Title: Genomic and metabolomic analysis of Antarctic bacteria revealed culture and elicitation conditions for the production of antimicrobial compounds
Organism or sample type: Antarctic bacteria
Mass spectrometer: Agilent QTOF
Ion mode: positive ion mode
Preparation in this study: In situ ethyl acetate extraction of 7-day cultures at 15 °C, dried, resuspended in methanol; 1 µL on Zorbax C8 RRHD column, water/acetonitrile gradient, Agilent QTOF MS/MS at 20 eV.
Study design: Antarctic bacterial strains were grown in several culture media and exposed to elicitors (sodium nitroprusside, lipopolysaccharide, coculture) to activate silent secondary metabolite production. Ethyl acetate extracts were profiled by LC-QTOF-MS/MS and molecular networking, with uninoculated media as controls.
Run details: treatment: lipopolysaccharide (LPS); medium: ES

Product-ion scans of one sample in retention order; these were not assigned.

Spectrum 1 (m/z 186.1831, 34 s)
54.945:22 55.932:37 57.932:8 58.065:100 60.987:32 63.019:14 69.931:8 72.933:32 89.038:20 98.912:26 115.900:30

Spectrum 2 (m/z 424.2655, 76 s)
57.062:48 69.023:31 77.027:34 81.056:37 88.011:65 91.044:87 94.053:31 108.067:51 112.025:31 119.074:33 121.051:55 128.046:33 132.075:49 135.066:55 142.062:54 143.069:49 145.046:32 145.087:65 146.081:100 149.066:48 150.041:33 159.086:34 160.092:35 161.086:44 162.071:45 165.089:33 174.069:99 174.109:61

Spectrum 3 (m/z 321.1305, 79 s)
57.030:8 65.037:7 69.071:10 77.035:29 79.056:9 82.064:14 91.053:100 94.062:18 97.015:10 97.968:6 105.067:22 115.053:26 116.065:33 128.062:18 129.068:7 131.052:18 131.082:23 137.024:6 141.073:16 142.071:5 145.061:17 155.091:8 157.059:7 167.073:14 171.077:6 179.080:9 184.074:11 196.108:7

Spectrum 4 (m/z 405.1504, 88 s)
54.038:18 71.038:34 77.028:52 79.044:24 80.044:27 91.042:15 99.028:21 104.047:15 105.055:20 107.038:26 107.067:22 111.069:20 115.038:19 116.046:44 117.039:32 118.054:16 119.071:100 123.027:16 126.076:16 131.049:21 131.073:28 133.084:23 141.053:30 149.077:23 156.060:43 159.058:28 205.079:17 218.946:18

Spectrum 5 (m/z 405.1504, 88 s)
55.011:34 57.024:37 57.060:19 67.044:33 69.027:37 78.030:31 91.042:100 92.045:35 93.064:21 95.070:40 105.056:37 107.036:28 110.987:20 115.041:43 116.046:48 117.058:34 119.070:34 123.023:24 131.068:30 135.061:25 144.033:24 145.041:25 151.017:31 159.057:53 182.986:38 190.030:23 200.079:22 241.992:22

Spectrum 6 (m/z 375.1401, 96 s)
54.978:37 67.051:20 83.038:31 88.013:100 91.042:49 95.037:29 102.020:53 102.955:38 103.042:19 114.962:19 115.039:33 116.039:35 117.051:46 120.077:19 141.041:26 143.066:45 146.059:47 158.054:20 166.978:8 171.014:16 181.051:33 181.074:5 210.050:3 217.049:40 234.151:15 234.999:11 254.131:9 280.326:9

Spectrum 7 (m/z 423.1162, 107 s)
65.035:17 81.067:9 91.052:100 92.056:18 93.068:21 105.068:23 116.047:10 117.066:10 119.050:8 125.055:8 128.060:12 131.048:17 131.082:29 133.099:16 141.069:16 142.081:13 143.080:16 144.087:10 146.068:12 149.093:9 151.048:11 155.081:16 159.076:12 175.105:10 187.075:10 189.053:8 205.078:8 353.054:10

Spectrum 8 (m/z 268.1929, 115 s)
65.031:30 77.030:33 78.037:11 80.040:42 91.029:15 91.044:25 92.048:10 93.049:9 101.025:7 106.054:13 107.048:41 108.051:10 117.045:12 118.052:48 127.038:8 128.047:12 129.056:12 130.052:9 139.039:12 140.039:12 154.046:8 165.048:11 166.042:11 167.054:100 168.059:57 169.062:13 182.071:11 183.068:15

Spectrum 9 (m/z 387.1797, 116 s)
77.030:34 78.033:3 79.046:50 91.043:6 103.043:31 105.058:100 106.061:6

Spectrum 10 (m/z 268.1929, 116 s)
54.026:14 64.021:20 65.031:22 66.038:57 77.030:58 80.041:60 91.044:61 92.043:28 93.048:39 104.041:20 106.052:11 107.048:56 115.039:24 117.048:41 118.051:100 126.033:20 128.046:30 129.055:33 139.038:30 141.051:12 166.042:27 167.056:81 168.063:87 169.066:32 180.060:17 181.053:13 182.068:33 183.072:29

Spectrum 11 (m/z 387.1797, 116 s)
77.030:39 79.046:48 91.044:8 103.042:23 104.046:3 105.059:100 106.063:13

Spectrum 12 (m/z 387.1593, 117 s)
55.049:5 65.032:7 66.040:3 69.024:4 77.031:41 78.033:5 79.045:43 80.045:6 91.044:16 103.044:34 105.059:100 106.064:7 107.034:4 116.050:3 117.058:4 128.048:3 129.055:3 170.046:4 298.279:4
